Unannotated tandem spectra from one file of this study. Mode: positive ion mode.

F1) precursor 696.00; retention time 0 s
**short (<5%)** 425.0793 / 453.0442 / 506.0620 / 522.0439 / 525.9709 / 652.1055 / 678.1009
**medium (5-20%)** 550.0359
**tall (>20%)** 568.0483 / 651.0807 / 679.0912

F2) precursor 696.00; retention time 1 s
**short (<5%)** 425.0835 / 453.0529 / 506.0685 / 522.0483 / 525.9783 / 652.0671 / 678.1077
**medium (5-20%)** 550.0430
**tall (>20%)** 568.0544 / 651.0859 / 679.0938

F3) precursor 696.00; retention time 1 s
**short (<5%)** 425.0834 / 453.0499 / 506.0677 / 522.0272 / 525.9755 / 652.0643 / 678.1051
**medium (5-20%)** 550.0389
**tall (>20%)** 568.0513 / 651.0842 / 679.0894

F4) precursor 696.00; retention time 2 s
**short (<5%)** 425.0906 / 453.0488 / 471.0517 / 506.0659 / 522.0277 / 525.9764 / 652.0643 / 678.1047
**medium (5-20%)** 550.0386
**tall (>20%)** 568.0509 / 651.0840 / 679.0878

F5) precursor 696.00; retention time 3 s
**short (<5%)** 425.0909 / 453.0504 / 506.0634 / 522.0256 / 525.9751 / 652.0595 / 678.1022
**medium (5-20%)** 550.0299
**tall (>20%)** 568.0488 / 651.0817 / 679.0852

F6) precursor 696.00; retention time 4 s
**short (<5%)** 425.0928 / 453.0542 / 506.0703 / 522.0297 / 525.9793 / 652.0941 / 678.1048
**medium (5-20%)** 550.0414
**tall (>20%)** 568.0541 / 651.0875 / 679.0894

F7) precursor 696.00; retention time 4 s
**short (<5%)** 425.0967 / 453.0446 / 506.0760 / 522.0328 / 525.9811 / 652.0963 / 678.1398
**medium (5-20%)** 550.0474
**tall (>20%)** 568.0593 / 651.0908 / 679.1083

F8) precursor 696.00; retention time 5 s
**short (<5%)** 425.0925 / 453.0440 / 506.0764 / 522.0305 / 525.9825 / 652.0964 / 678.1382
**medium (5-20%)** 550.0488
**tall (>20%)** 568.0594 / 651.0891 / 679.1060

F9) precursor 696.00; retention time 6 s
**short (<5%)** 425.0923 / 453.0441 / 506.0748 / 522.0277 / 525.9805 / 652.1021 / 678.1322
**medium (5-20%)** 550.0459
**tall (>20%)** 568.0577 / 651.0868 / 679.1025

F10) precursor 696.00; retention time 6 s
**short (<5%)** 425.0930 / 453.0440 / 506.0740 / 522.0291 / 525.9814 / 652.1052 / 678.1326
**medium (5-20%)** 550.0464
**tall (>20%)** 568.0588 / 651.0889 / 679.1019

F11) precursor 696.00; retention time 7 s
**short (<5%)** 425.0872 / 453.0424 / 506.0665 / 522.0259 / 525.9773 / 652.0973 / 678.1035
**medium (5-20%)** 550.0439
**tall (>20%)** 568.0565 / 651.0861 / 679.0950

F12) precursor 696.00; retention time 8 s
**short (<5%)** 425.0911 / 453.0567 / 506.0666 / 522.0273 / 525.9769 / 652.1020 / 678.1003
**medium (5-20%)** 550.0428
**tall (>20%)** 568.0560 / 651.0865 / 679.0911

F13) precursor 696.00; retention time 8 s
**short (<5%)** 425.0916 / 453.0557 / 506.0667 / 522.0260 / 525.9764 / 652.0616 / 678.0997
**medium (5-20%)** 550.0423
**tall (>20%)** 568.0553 / 651.0863 / 679.0906

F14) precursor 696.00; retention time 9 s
**short (<5%)** 425.0915 / 453.0570 / 506.0687 / 522.0266 / 525.9770 / 652.1033 / 678.0988
**medium (5-20%)** 550.0413
**tall (>20%)** 568.0558 / 651.0861 / 679.0898

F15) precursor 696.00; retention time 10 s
**short (<5%)** 425.0912 / 453.0570 / 506.0683 / 522.0269 / 525.9772 / 652.0620 / 678.0990
**medium (5-20%)** 550.0429
**tall (>20%)** 568.0557 / 651.0869 / 679.0887

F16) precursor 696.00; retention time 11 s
**short (<5%)** 425.0900 / 453.0555 / 471.0539 / 506.0664 / 522.0463 / 526.0005 / 652.0617 / 678.0958
**medium (5-20%)** 550.0415
**tall (>20%)** 568.0533 / 651.0870 / 679.0867

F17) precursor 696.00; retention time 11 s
**short (<5%)** 425.0886 / 453.0624 / 471.0596 / 506.0657 / 522.0456 / 526.0020 / 652.0634 / 678.0953
**medium (5-20%)** 550.0344
**tall (>20%)** 568.0516 / 651.0858 / 679.0847

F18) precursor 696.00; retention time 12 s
**short (<5%)** 425.0864 / 453.0442 / 471.0615 / 506.0667 / 522.0272 / 526.0088 / 652.0656 / 678.1021
**medium (5-20%)** 550.0443
**tall (>20%)** 568.0562 / 651.0894 / 679.0874

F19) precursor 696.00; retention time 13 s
**short (<5%)** 425.0865 / 453.0427 / 471.0582 / 506.0665 / 522.0485 / 526.0079 / 652.0654 / 678.1005
**medium (5-20%)** 550.0423
**tall (>20%)** 568.0533 / 651.0865 / 679.0836

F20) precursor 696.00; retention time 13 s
**short (<5%)** 425.0694 / 453.0472 / 471.0610 / 506.0703 / 522.0537 / 526.0154 / 652.0995 / 678.1068
**medium (5-20%)** 550.0471
**tall (>20%)** 568.0613 / 651.0952 / 679.1042

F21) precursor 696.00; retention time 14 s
**short (<5%)** 425.0685 / 453.0454 / 471.0622 / 506.0728 / 522.0529 / 526.0134 / 652.0967 / 678.1025
**medium (5-20%)** 550.0467
**tall (>20%)** 568.0590 / 651.0931 / 679.1011

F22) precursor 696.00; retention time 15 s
**short (<5%)** 425.0653 / 453.0523 / 471.0583 / 506.0685 / 522.0510 / 526.0016 / 652.0939 / 678.0978
**medium (5-20%)** 550.0417
**tall (>20%)** 568.0529 / 651.0886 / 679.0961

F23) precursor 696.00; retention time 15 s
**short (<5%)** 425.0972 / 453.0609 / 471.0623 / 506.0709 / 522.0526 / 526.0017 / 652.0958 / 678.1000
**medium (5-20%)** 550.0420
**tall (>20%)** 568.0538 / 651.0903 / 679.0970

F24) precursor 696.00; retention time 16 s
**short (<5%)** 425.0990 / 453.0455 / 506.0757 / 522.0565 / 525.9989 / 652.0969 / 678.1028 / 679.9128
**medium (5-20%)** 550.0463
**tall (>20%)** 568.0553 / 651.0941 / 679.0966

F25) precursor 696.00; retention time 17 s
**short (<5%)** 425.0980 / 453.0457 / 471.0393 / 506.0718 / 522.0310 / 525.9967 / 652.0953 / 678.1003 / 679.9111
**medium (5-20%)** 550.0453
**tall (>20%)** 568.0541 / 651.0938 / 679.0950

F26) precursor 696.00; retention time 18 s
**short (<5%)** 425.0977 / 453.0483 / 471.0422 / 506.0715 / 522.0599 / 526.0012 / 652.0978 / 678.1019 / 679.9161
**medium (5-20%)** 550.0494
**tall (>20%)** 568.0565 / 651.0982 / 679.0957

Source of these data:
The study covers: Serratia, Stenotrophomonas, Pantoea, Xenorhabdus
Mass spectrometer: LTQ Velos
Study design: Bacteria isolated from the guts of cycad-feeding insects were profiled for siderophores, including desferrioxamines. Metabolites were collected as pooled HPLC peaks from cultures grown with and without ferric iron, and molecular networking compared Serratia, Pantoea and Stenotrophomonas.
Sample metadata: material: bacterial culture extract
Study: desferrioxamine of bacteria from insects feed in cycads
Tags: bacteria endosimbiont, insect, cycad, siderophore, desferrioxamine
